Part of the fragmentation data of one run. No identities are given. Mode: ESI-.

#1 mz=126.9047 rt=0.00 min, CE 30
peak_mz = [126.9039];
ab = [100];

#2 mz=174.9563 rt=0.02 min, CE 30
peak_mz = [122.5402];
ab = [100];

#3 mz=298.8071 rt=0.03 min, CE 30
peak_mz = [126.9045];
ab = [100];

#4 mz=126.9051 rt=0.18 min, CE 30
peak_mz = [126.9045];
ab = [100];

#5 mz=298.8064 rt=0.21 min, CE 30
peak_mz = [126.9039];
ab = [100];

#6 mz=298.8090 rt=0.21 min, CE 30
peak_mz = [126.9048];
ab = [100];

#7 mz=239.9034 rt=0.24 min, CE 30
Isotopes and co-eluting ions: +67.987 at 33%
peak_mz = [169.0859];
ab = [100];

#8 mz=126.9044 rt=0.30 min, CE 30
peak_mz = [126.9047];
ab = [100];

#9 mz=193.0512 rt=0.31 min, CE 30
peak_mz = [133.0293];
ab = [100];

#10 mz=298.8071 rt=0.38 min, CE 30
peak_mz = [126.9054];
ab = [100];

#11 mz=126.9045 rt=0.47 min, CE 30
peak_mz = [126.9044];
ab = [100];

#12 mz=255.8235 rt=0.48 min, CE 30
peak_mz = [184.8773];
ab = [100];

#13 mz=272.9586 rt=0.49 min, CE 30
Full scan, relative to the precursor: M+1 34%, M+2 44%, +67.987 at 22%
peak_mz = [114.9886];
ab = [100];

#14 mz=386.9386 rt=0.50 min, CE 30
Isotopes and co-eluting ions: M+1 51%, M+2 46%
peak_mz = [158.9779, 114.9879];
ab = [100, 58];

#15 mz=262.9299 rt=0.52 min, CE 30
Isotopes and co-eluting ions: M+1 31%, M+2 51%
peak_mz = [148.9464, 104.9597];
ab = [15, 100];

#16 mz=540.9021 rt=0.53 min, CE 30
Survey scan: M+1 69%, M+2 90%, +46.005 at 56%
peak_mz = [244.9635, 158.9789, 114.9861];
ab = [40, 100, 31];

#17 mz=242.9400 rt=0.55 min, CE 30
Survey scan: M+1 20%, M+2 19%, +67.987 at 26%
peak_mz = [130.9833, 114.9880];
ab = [34, 100];

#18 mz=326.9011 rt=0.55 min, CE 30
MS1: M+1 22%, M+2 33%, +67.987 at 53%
peak_mz = [158.9780, 152.6681, 130.9832, 114.9883];
ab = [20, 2, 19, 100];

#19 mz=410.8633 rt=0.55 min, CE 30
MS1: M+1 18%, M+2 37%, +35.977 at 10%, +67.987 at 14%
peak_mz = [242.9367, 158.9783, 130.9826, 114.9880];
ab = [2, 100, 3, 49];

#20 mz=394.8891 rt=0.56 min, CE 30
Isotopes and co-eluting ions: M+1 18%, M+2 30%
peak_mz = [158.9785, 130.9823, 114.9889];
ab = [100, 14, 74];

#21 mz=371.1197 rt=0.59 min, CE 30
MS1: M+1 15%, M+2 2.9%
peak_mz = [191.0558, 173.0454, 127.0396, 111.0446];
ab = [100, 2, 4, 1];

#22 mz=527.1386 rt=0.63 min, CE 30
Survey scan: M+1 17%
peak_mz = [185.0221, 152.9956, 110.9849];
ab = [100, 5, 19];

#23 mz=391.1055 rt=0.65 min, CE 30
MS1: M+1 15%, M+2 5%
peak_mz = [391.1065, 373.0969, 217.0541];
ab = [100, 2, 7];

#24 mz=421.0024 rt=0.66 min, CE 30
peak_mz = [207.0517, 191.0561, 191.0194, 173.0463, 173.0087, 130.9981, 129.0179, 111.0083];
ab = [1, 100, 21, 2, 4, 2, 4, 47];

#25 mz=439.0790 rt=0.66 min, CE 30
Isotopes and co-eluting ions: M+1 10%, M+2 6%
peak_mz = [179.6340];
ab = [100];

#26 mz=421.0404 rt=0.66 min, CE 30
peak_mz = [366.2550, 207.0540, 191.0559, 191.0197, 129.0181, 127.0403, 111.0081];
ab = [1, 2, 100, 30, 5, 3, 66];

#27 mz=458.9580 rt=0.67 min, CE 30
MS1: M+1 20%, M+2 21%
peak_mz = [267.0719, 191.0563, 191.0192, 129.0184, 111.0082];
ab = [26, 100, 54, 16, 71];

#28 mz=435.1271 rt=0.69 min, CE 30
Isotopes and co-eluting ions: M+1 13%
peak_mz = [191.0563, 111.0068];
ab = [100, 4];

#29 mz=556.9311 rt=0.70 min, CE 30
peak_mz = [191.0566, 191.0201, 145.4653, 111.0082];
ab = [21, 100, 6, 33];

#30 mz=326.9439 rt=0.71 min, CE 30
peak_mz = [191.0559, 111.0084];
ab = [100, 100];

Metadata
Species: Ipomoea batatas
MS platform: Shimadzu LCMS-9030
Run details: method: reversed-phase C18, negative mode, Shimadzu LCMS-9030 qTOF; strain: Atacama; extract: 80% methanol; material: leaves; chromatography: Reversed phase; Shim pack Velox C18 (100 x 2.1 mm, 2.7 um); sample source: leaves Biological Replication
Project: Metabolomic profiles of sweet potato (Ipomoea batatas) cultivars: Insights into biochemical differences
